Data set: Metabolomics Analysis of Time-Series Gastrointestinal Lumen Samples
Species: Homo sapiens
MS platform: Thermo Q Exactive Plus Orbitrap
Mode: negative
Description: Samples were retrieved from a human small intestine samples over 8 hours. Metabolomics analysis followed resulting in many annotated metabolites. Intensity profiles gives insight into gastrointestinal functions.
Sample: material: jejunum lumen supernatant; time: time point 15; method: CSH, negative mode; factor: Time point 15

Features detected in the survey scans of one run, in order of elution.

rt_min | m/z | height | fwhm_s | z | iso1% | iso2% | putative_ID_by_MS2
8.22 | 212.0176 | 1.5e6 | 38 | - | - | - |
8.23 | 683.5816 | 1.6e6 | 5 | - | - | - |
8.28 | 212.1279 | 1.3e6 | 2 | - | - | - |
8.37 | 126.9997 | 2.4e6 | 13 | - | - | - |
8.40 | 126.9997 | 2.3e6 | 2 | - | - | - |
8.47 | 212.0144 | 1.0e6 | 2 | - | - | - |
8.48 | 141.0154 | 2.1e7 | 6 | - | - | - |
8.58 | 141.0154 | 2.1e7 | 3 | - | - | - |
8.60 | 212.1283 | 1.4e6 | 6 | - | - | - |
8.60 | 212.0145 | 1.1e6 | 5 | - | - | - |
8.61 | 212.0203 | 9.9e5 | 2 | - | - | - |
8.68 | 141.0154 | 2.2e7 | 7 | - | - | - |
8.68 | 212.1331 | 1.2e6 | 3 | - | - | - |
8.73 | 141.0154 | 2.4e7 | 11 | - | - | - |
8.85 | 126.9997 | 2.9e6 | 28 | - | - | - |
8.86 | 212.0156 | 1.4e6 | 6 | - | - | - |
8.87 | 212.1280 | 1.3e6 | 7 | - | - | - |
8.89 | 141.0154 | 2.3e7 | 2 | - | - | - |
8.94 | 212.0194 | 1.4e6 | 3 | 1 | 10 | - |
8.95 | 141.0154 | 2.4e7 | 4 | - | - | - |
9.03 | 158.9740 | 2.2e6 | 63 | 1 | 3 | 2 |
9.13 | 212.0157 | 1.4e6 | 4 | 1 | 12 | - |
9.16 | 212.0189 | 1.4e6 | 4 | - | - | - |
9.21 | 141.0154 | 2.5e7 | 16 | - | - | - |
9.21 | 126.9997 | 3.0e6 | 8 | - | - | - |
9.26 | 212.1282 | 1.3e6 | 5 | 1 | 10 | - |
9.27 | 141.0154 | 2.4e7 | 2 | - | - | - |
9.27 | 126.9997 | 2.9e6 | 2 | - | - | - |
9.28 | 212.0153 | 1.3e6 | 7 | - | - | - |
9.32 | 126.9997 | 3.2e6 | 3 | - | - | - |
9.34 | 212.1314 | 1.5e6 | 13 | 1 | 10 | 3 |
9.37 | 212.0831 | 3.6e6 | 3 | - | - | - |
9.40 | 158.9740 | 2.2e6 | 21 | - | - | - |
9.42 | 141.0154 | 2.6e7 | 9 | - | - | - |
9.43 | 747.6073 | 9.9e5 | 5 | - | - | - |
9.45 | 141.0154 | 2.6e7 | 3 | - | - | - |
9.50 | 141.0154 | 2.8e7 | 7 | - | - | - |
9.52 | 212.1314 | 1.5e6 | 8 | - | - | - |
9.52 | 212.0142 | 9.8e5 | 3 | - | - | - |
9.59 | 212.0177 | 1.5e6 | 22 | 1 | 9 | 3 |
9.69 | 212.1293 | 1.5e6 | 10 | 1 | 11 | - |
9.70 | 141.0154 | 2.8e7 | 7 | - | - | - |
9.75 | 126.9997 | 3.6e6 | 27 | - | - | - |
9.77 | 141.0154 | 2.9e7 | 9 | - | - | - |
9.84 | 126.9997 | 3.8e6 | 5 | - | - | - |
9.85 | 212.0203 | 1.0e6 | 5 | - | - | - |
9.87 | 212.0163 | 1.5e6 | 16 | - | - | - |
9.88 | 141.0154 | 2.9e7 | 5 | - | - | - |
9.88 | 212.1335 | 1.0e6 | 4 | - | - | - |
9.97 | 212.0201 | 1.1e6 | 2 | - | - | - |
10.00 | 141.0154 | 3.0e7 | 5 | - | - | - |
10.00 | 126.9997 | 3.6e6 | 5 | - | - | - |
10.00 | 212.0160 | 1.5e6 | 5 | 1 | 11 | - |
10.01 | 202.9862 | 1.0e6 | 245 | - | - | - |
10.08 | 212.0193 | 1.4e6 | 3 | - | - | - |
10.09 | 141.0154 | 3.1e7 | 12 | - | - | - |
10.10 | 212.1319 | 1.4e6 | 5 | 1 | 11 | 4 |
10.11 | 212.1277 | 1.2e6 | 3 | - | - | - |
10.11 | 212.0147 | 1.2e6 | 2 | - | - | - |
10.15 | 126.9997 | 3.9e6 | 4 | - | - | - |
10.15 | 212.1285 | 1.3e6 | 2 | 1 | 11 | - |
10.17 | 212.1330 | 1.3e6 | 6 | - | - | - |
10.24 | 212.0175 | 1.4e6 | 8 | - | - | - |
10.27 | 212.1293 | 1.4e6 | 7 | - | - | - |
10.29 | 212.0148 | 1.3e6 | 3 | - | - | - |
10.38 | 212.0202 | 1.1e6 | 6 | - | - | - |
10.40 | 141.0154 | 3.2e7 | 14 | - | - | - |
10.46 | 126.9997 | 3.9e6 | 2 | - | - | - |
10.48 | 141.0154 | 3.3e7 | 2 | - | - | - |
10.55 | 212.1330 | 1.3e6 | 5 | - | - | - |
10.62 | 212.1291 | 1.5e6 | 6 | - | - | - |
10.64 | 126.9997 | 4.3e6 | 6 | - | - | - |
10.68 | 212.0167 | 1.6e6 | 25 | - | - | - |
10.74 | 126.9997 | 4.1e6 | 3 | - | - | - |
10.89 | 212.1279 | 1.3e6 | 3 | - | - | - |
10.89 | 212.0144 | 1.2e6 | 2 | - | - | - |
10.90 | 126.9997 | 4.3e6 | 3 | - | - | - |
10.92 | 141.0154 | 3.8e7 | 11 | - | - | - |
10.96 | 212.0186 | 1.5e6 | 6 | - | - | - |
10.97 | 158.9740 | 2.6e6 | 89 | - | - | - |
11.00 | 212.0146 | 1.3e6 | 2 | - | - | - |
11.02 | 126.9997 | 4.7e6 | 10 | - | - | - |
11.02 | 299.0052 | 1.3e6 | 212 | - | - | - |
11.06 | 212.1277 | 1.4e6 | 10 | - | - | - |
11.12 | 126.9999 | 3.9e6 | 2 | - | - | - |
11.14 | 141.0154 | 3.5e7 | 2 | - | - | - |
11.16 | 141.0154 | 3.6e7 | 2 | - | - | - |
11.24 | 141.0154 | 3.6e7 | 2 | - | - | - |
11.25 | 126.9998 | 4.4e6 | 3 | - | - | - |
11.27 | 217.0018 | 5.6e6 | 272 | - | - | - |
11.27 | 141.0154 | 3.9e7 | 2 | - | - | - |
11.27 | 491.3581 | 1.7e6 | 49 | - | - | - |
11.27 | 378.2750 | 1.6e6 | 16 | - | - | - |
11.29 | 212.0160 | 1.5e6 | 7 | - | - | - |
11.30 | 141.0154 | 3.9e7 | 7 | - | - | - |
11.30 | 126.9997 | 4.8e6 | 5 | - | - | - |
11.34 | 212.1294 | 1.6e6 | 12 | - | - | - |
11.42 | 141.0154 | 3.8e7 | 2 | - | - | - |
11.42 | 126.9997 | 4.4e6 | 8 | - | - | - |
11.44 | 212.0191 | 1.4e6 | 5 | - | - | - |
11.45 | 212.1325 | 1.4e6 | 5 | - | - | - |
11.53 | 141.0154 | 3.9e7 | 13 | - | - | - |
11.53 | 387.0252 | 2.3e6 | 103 | - | - | - |
11.53 | 373.0094 | 1.8e6 | 114 | - | - | - |
11.53 | 212.1288 | 1.4e6 | 2 | - | - | - |
11.61 | 212.0147 | 1.1e6 | 6 | - | - | - |
11.63 | 126.9997 | 4.4e6 | 4 | - | - | - |
11.71 | 212.1330 | 1.4e6 | 4 | - | - | - |
11.75 | 391.2874 | 3.9e7 | 31 | 1 | 24 | 2 |
11.75 | 505.3739 | 9.1e6 | 23 | 1 | 36 | 8 |
11.75 | 377.2717 | 8.2e6 | 8 | - | - | - |
11.75 | 464.3291 | 1.8e6 | 11 | - | - | - |
11.75 | 212.0168 | 1.6e6 | 20 | - | - | - |
11.75 | 419.3188 | 1.5e6 | 25 | 1 | 24 | - |
11.76 | 126.9997 | 4.5e6 | 7 | 1 | 4 | - |
11.77 | 463.3269 | 5.3e6 | 12 | - | - | - |
11.77 | 291.0067 | 2.0e6 | 138 | - | - | - |
11.77 | 244.0637 | 1.8e6 | 29 | - | - | - |
11.77 | 358.1502 | 1.6e6 | 11 | 1 | 22 | - |
11.77 | 184.0422 | 1.5e6 | 19 | - | - | - |
11.77 | 234.9747 | 1.2e6 | 249 | - | - | - |
11.78 | 141.0154 | 4.6e7 | 10 | - | - | - |
11.78 | 212.1310 | 1.6e6 | 9 | 1 | 11 | - |
11.81 | 358.9939 | 9.9e5 | 98 | - | - | - |
11.82 | 212.0184 | 1.6e6 | 7 | 1 | 11 | - |
11.86 | 491.3581 | 1.2e6 | 18 | 1 | 40 | - |
11.93 | 212.1298 | 1.5e6 | 15 | - | - | - |
11.99 | 141.0154 | 3.3e7 | 12 | - | - | - |
11.99 | 212.0198 | 1.5e6 | 6 | - | - | - |
12.01 | 212.1284 | 1.3e6 | 2 | - | - | - |
12.11 | 212.0147 | 1.1e6 | 4 | 1 | 16 | - |
12.14 | 369.2395 | 1.4e6 | 41 | 1 | 22 | - |
12.17 | 367.2429 | 3.7e6 | 35 | - | - | - |
12.17 | 393.2823 | 2.3e6 | 46 | 1 | 28 | 3 |
12.20 | 212.1284 | 1.4e6 | 2 | - | - | - |
12.20 | 212.0145 | 1.1e6 | 3 | - | - | - |
12.21 | 126.9997 | 2.1e6 | 4 | - | - | - |
12.28 | 212.0196 | 1.4e6 | 9 | - | - | - |
12.29 | 141.0154 | 2.5e7 | 2 | - | - | - |
12.29 | 126.9997 | 1.7e6 | 11 | - | - | - |
12.31 | 255.2321 | 3.3e6 | 58 | 1 | 19 | - |
12.31 | 283.2634 | 3.0e6 | 56 | - | - | - |
12.31 | 143.1062 | 2.0e6 | 30 | - | - | - |
12.31 | 293.1750 | 1.6e6 | 43 | - | - | - |
12.35 | 139.0055 | 1.2e6 | 18 | - | - | - |
12.35 | 212.0146 | 1.1e6 | 5 | - | - | - |
12.36 | 212.1307 | 1.5e6 | 32 | - | - | - |
12.44 | 157.1219 | 1.1e6 | 43 | - | - | - |
12.45 | 141.0154 | 2.5e7 | 6 | - | - | - |
12.45 | 212.1331 | 1.1e6 | 6 | 1 | 13 | - |
12.47 | 433.3342 | 6.5e6 | 36 | 1 | 25 | - |
12.47 | 211.9282 | 1.4e6 | 27 | 1 | 7 | - |
12.47 | 139.0055 | 1.3e6 | 2 | - | - | - |
12.51 | 126.9997 | 1.5e6 | 7 | - | - | - |
12.52 | 212.0149 | 1.2e6 | 3 | - | - | - |
12.56 | 141.0154 | 2.6e7 | 3 | - | - | - |
12.58 | 139.0055 | 1.1e6 | 8 | - | - | - |
12.59 | 141.0154 | 2.5e7 | 2 | - | - | - |
12.67 | 126.9997 | 2.4e6 | 8 | - | - | - |
12.68 | 197.0475 | 2.9e6 | 37 | 1 | 5 | - |
12.68 | 287.9935 | 3.6e6 | 5 | 1 | 16 | - |
12.68 | 288.0299 | 3.2e6 | 24 | 1 | 14 | - |
12.69 | 230.0480 | 1.1e6 | 3 | - | - | - |
12.70 | 235.9727 | 5.2e6 | 6 | - | - | - |
12.70 | 358.9940 | 5.0e6 | 2 | 1 | 10 | - |
12.70 | 276.9909 | 2.1e6 | 2 | - | - | - |
12.70 | 508.9843 | 1.6e6 | 2 | - | - | - |
12.70 | 166.0316 | 1.6e6 | 4 | 1 | 8 | - |
12.70 | 212.0184 | 1.4e6 | 13 | - | - | - |
12.70 | 426.9812 | 1.2e6 | 2 | - | - | - |
12.70 | 344.9782 | 1.1e6 | 2 | - | - | - |
12.70 | 672.9910 | 1.1e6 | 2 | - | - | - |
12.70 | 590.9874 | 1.1e6 | 2 | - | - | - |
12.70 | 157.0104 | 1.0e6 | 3 | - | - | - |
12.71 | 141.0154 | 1.9e8 | 3 | 1 | 4 | 1 |
12.71 | 305.0222 | 4.6e7 | 2 | 1 | 9 | 2 |
12.71 | 387.0251 | 4.4e7 | 2 | 1 | 12 | 3 |
12.71 | 469.0279 | 2.7e7 | 2 | 1 | 13 | - |
12.71 | 223.0189 | 2.5e7 | 2 | 1 | 8 | - |
12.71 | 551.0311 | 1.7e7 | 2 | 1 | 14 | - |
12.71 | 373.0094 | 1.7e7 | 2 | 1 | 11 | 2 |
12.71 | 126.9997 | 1.4e7 | 3 | 1 | 3 | - |
12.71 | 455.0124 | 1.3e7 | 2 | 1 | 13 | - |
12.71 | 291.0067 | 1.1e7 | 2 | 1 | 7 | - |
12.71 | 537.0153 | 1.1e7 | 2 | 1 | 15 | 4 |
12.71 | 633.0342 | 1.1e7 | 2 | - | - | - |
12.71 | 619.0185 | 7.8e6 | 2 | - | - | - |
12.71 | 715.0375 | 6.6e6 | 2 | - | - | - |
12.71 | 701.0218 | 6.1e6 | 2 | - | - | - |
12.71 | 522.9996 | 4.3e6 | 2 | - | - | - |
12.71 | 440.9968 | 4.1e6 | 2 | 1 | 10 | - |
12.71 | 244.0638 | 3.9e6 | 4 | 1 | 9 | - |
12.71 | 209.0033 | 3.5e6 | 3 | - | - | - |
12.71 | 605.0032 | 3.3e6 | 2 | - | - | - |
12.71 | 687.0060 | 2.7e6 | 2 | - | - | - |
12.71 | 783.0248 | 2.5e6 | 2 | - | - | - |
12.71 | 184.0423 | 2.4e6 | 4 | 1 | 7 | - |
12.71 | 299.0052 | 1.7e6 | 2 | - | - | - |
12.71 | 381.0081 | 1.4e6 | 2 | - | - | - |
12.71 | 769.0090 | 1.3e6 | 2 | - | - | - |
12.71 | 463.0114 | 1.1e6 | 2 | - | - | - |
12.71 | 212.1276 | 1.1e6 | 2 | - | - | - |
12.71 | 345.0146 | 2.2e6 | 2 | 1 | 5 | 15 |
12.71 | 358.1503 | 2.0e6 | 4 | 1 | 25 | - | C17H28NO3S2-
12.71 | 427.0174 | 2.0e6 | 2 | - | - | - |
12.71 | 509.0201 | 1.2e6 | 2 | - | - | - |
12.72 | 234.9748 | 1.8e6 | 3 | 1 | 9 | 35 |
12.73 | 158.9741 | 1.6e7 | 7 | 1 | 3 | 3 |
12.73 | 159.9742 | 1.7e6 | 8 | 1 | 11 | - |
12.75 | 126.9998 | 2.4e6 | 3 | - | - | - |
12.89 | 212.0194 | 1.1e6 | 3 | - | - | - |
12.91 | 141.0154 | 1.4e7 | 6 | - | - | - |
